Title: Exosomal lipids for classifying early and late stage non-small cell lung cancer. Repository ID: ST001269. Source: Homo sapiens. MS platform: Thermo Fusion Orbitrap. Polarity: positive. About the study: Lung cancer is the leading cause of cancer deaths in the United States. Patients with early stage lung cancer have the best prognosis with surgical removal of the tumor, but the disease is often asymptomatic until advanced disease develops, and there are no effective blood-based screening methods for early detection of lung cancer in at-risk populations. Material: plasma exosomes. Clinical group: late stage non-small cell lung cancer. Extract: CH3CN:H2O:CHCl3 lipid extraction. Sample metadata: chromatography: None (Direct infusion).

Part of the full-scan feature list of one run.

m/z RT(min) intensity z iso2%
669.558 9.22 3.7e4 - -
709.136 9.22 3.2e4 - -
682.806 9.31 5.1e4 - -
431.917 9.31 4.8e4 - -
696.847 9.31 3.2e4 - -
300.202 9.40 2.8e5 - -
596.899 9.40 3.6e4 - -
359.256 9.58 4.1e4 - -
388.342 9.58 3.6e4 - -
518.317 9.58 3.6e4 - -
879.820 9.67 8.9e4 - -
217.107 9.67 3.8e4 - -
551.632 9.76 3.7e4 - -
692.480 9.76 3.6e4 - -
195.102 9.85 1.7e6 - -
193.122 9.85 1.6e6 - -
244.263 9.85 1.2e6 1 -
221.154 9.85 8.2e5 - -
761.588 9.85 5.6e5 - -
272.295 9.85 4.0e5 - -
209.117 9.85 3.4e5 - -
300.202 9.85 3.2e5 - -
271.154 9.85 1.9e5 - -
331.224 9.85 1.8e5 - -
239.128 9.85 1.8e5 - -
299.185 9.85 1.8e5 - -
303.193 9.85 1.2e5 - -
815.700 9.85 1.2e5 - -
736.543 9.85 9.3e4 - -
269.138 9.85 9.3e4 - -
809.588 9.85 8.9e4 - -
926.817 9.85 7.8e4 - -
415.212 9.85 6.3e4 - -
583.470 9.85 5.8e4 - -
320.207 9.85 5.0e4 - -
205.159 9.85 3.7e4 - -
687.442 9.85 3.5e4 - -
329.196 9.85 3.5e4 - -
283.154 9.85 3.3e4 - -
437.186 9.93 4.0e4 - -
641.837 9.93 3.4e4 - -
874.786 10.30 9.4e5 - -
